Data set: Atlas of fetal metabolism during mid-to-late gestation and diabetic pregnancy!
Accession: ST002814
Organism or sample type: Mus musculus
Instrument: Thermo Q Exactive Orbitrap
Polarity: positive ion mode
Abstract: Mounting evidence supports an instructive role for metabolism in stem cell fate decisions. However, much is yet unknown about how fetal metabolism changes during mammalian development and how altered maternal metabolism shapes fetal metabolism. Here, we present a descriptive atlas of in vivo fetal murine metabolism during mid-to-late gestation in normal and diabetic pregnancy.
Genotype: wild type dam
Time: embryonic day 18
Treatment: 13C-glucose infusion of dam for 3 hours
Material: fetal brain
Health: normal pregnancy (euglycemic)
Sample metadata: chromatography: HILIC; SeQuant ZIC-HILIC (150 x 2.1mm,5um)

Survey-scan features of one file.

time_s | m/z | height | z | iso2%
602 | 190.010 | 2.2e4 | - | -
602 | 118.068 | 1.4e4 | - | -
602 | 167.106 | 1.1e4 | - | -
602 | 180.101 | 1.1e4 | - | -
606 | 212.015 | 8.6e4 | - | -
606 | 617.152 | 5.2e4 | - | -
606 | 939.227 | 2.8e4 | - | -
606 | 288.978 | 1.2e4 | - | -
606 | 187.096 | 1.1e4 | - | -
606 | 153.127 | 8.6e3 | - | -
609 | 291.081 | 1.4e5 | - | -
609 | 238.037 | 1.1e5 | - | -
609 | 212.063 | 9.3e4 | - | -
609 | 212.176 | 8.7e4 | - | -
609 | 917.247 | 7.2e4 | - | -
609 | 554.140 | 4.7e4 | - | -
609 | 313.063 | 4.6e4 | - | -
609 | 754.175 | 2.4e4 | - | -
609 | 571.564 | 1.3e4 | - | -
609 | 180.086 | 1.2e4 | - | -
609 | 282.099 | 8.4e3 | - | -
612 | 250.050 | 1.1e5 | - | -
612 | 309.164 | 9.0e4 | 1 | -
612 | 308.081 | 8.4e4 | 2 | -
612 | 669.077 | 7.2e4 | 1 | 53
612 | 399.143 | 7.0e4 | - | -
612 | 382.199 | 6.4e4 | - | -
612 | 651.109 | 4.1e4 | - | -
612 | 824.244 | 3.8e4 | 1 | -
612 | 146.165 | 3.3e4 | - | -
612 | 74.097 | 2.8e4 | - | -
612 | 70.571 | 2.2e4 | - | -
612 | 484.114 | 1.7e4 | - | -
612 | 218.149 | 1.7e4 | - | -
612 | 284.052 | 1.4e4 | - | -
612 | 89.108 | 1.3e4 | - | -
612 | 354.283 | 1.1e4 | - | -
612 | 113.071 | 9.6e3 | - | -
612 | 166.143 | 8.7e3 | - | -
615 | 277.102 | 1.1e5 | - | -
